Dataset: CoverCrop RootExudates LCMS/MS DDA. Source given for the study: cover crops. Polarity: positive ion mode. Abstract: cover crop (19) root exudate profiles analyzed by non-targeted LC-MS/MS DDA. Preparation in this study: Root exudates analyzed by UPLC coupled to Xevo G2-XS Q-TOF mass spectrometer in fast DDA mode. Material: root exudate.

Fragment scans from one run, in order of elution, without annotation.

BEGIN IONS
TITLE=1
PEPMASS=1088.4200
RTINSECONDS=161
406.204 6
406.218 5
511.962 4
743.514 4
777.546 4
846.176 7
886.448 3
945.362 3
958.838 4
1088.428 100
END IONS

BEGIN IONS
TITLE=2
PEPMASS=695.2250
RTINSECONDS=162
85.031 56
226.144 59
329.155 82
369.171 100
371.134 65
485.135 68
490.061 58
501.161 79
678.214 82
687.734 69
END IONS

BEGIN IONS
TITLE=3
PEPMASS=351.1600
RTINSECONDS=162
149.068 9
152.035 10
161.073 9
191.084 16
201.073 10
210.101 15
251.097 12
251.116 9
269.109 54
269.118 100
END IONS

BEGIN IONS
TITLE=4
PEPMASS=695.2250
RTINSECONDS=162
186.020 3
227.117 2
327.021 3
389.110 2
407.209 2
446.018 2
488.777 2
524.152 3
534.634 4
695.231 100
END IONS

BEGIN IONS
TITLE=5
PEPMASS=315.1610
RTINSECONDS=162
210.107 13
219.151 52
220.155 14
224.169 14
229.079 15
249.155 22
261.163 100
279.169 98
297.173 31
297.190 21
END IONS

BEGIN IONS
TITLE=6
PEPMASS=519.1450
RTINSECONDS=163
91.041 39
100.124 23
162.087 34
199.084 36
226.123 23
244.060 24
244.152 24
251.099 25
357.139 22
361.107 100
END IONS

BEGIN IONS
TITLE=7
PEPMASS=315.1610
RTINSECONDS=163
124.049 23
154.969 14
219.154 78
233.168 36
237.157 17
237.167 18
243.162 21
261.162 100
279.170 53
297.179 28
END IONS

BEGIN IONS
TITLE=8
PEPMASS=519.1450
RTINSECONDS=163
69.069 25
152.944 47
215.097 26
221.145 45
311.042 42
340.200 28
357.107 49
361.109 100
386.055 28
502.203 33
END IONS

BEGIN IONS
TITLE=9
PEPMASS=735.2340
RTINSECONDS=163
127.039 8
127.050 10
205.072 8
231.080 14
231.094 7
249.095 6
267.101 100
513.136 11
621.386 8
735.233 9
END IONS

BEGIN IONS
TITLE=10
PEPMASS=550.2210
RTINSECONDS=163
244.148 65
244.161 53
246.142 14
254.058 12
341.129 13
388.204 12
389.130 13
406.208 100
407.204 21
533.188 13
END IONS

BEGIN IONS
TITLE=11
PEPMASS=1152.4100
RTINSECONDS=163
447.166 51
451.153 49
574.206 65
812.101 49
825.207 47
889.293 49
910.329 45
917.737 49
1031.772 60
1095.395 100
END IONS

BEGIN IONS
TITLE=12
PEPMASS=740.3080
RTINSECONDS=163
109.036 59
127.045 64
211.066 35
234.088 34
434.152 60
485.128 84
485.211 33
631.143 33
704.188 57
731.784 100
END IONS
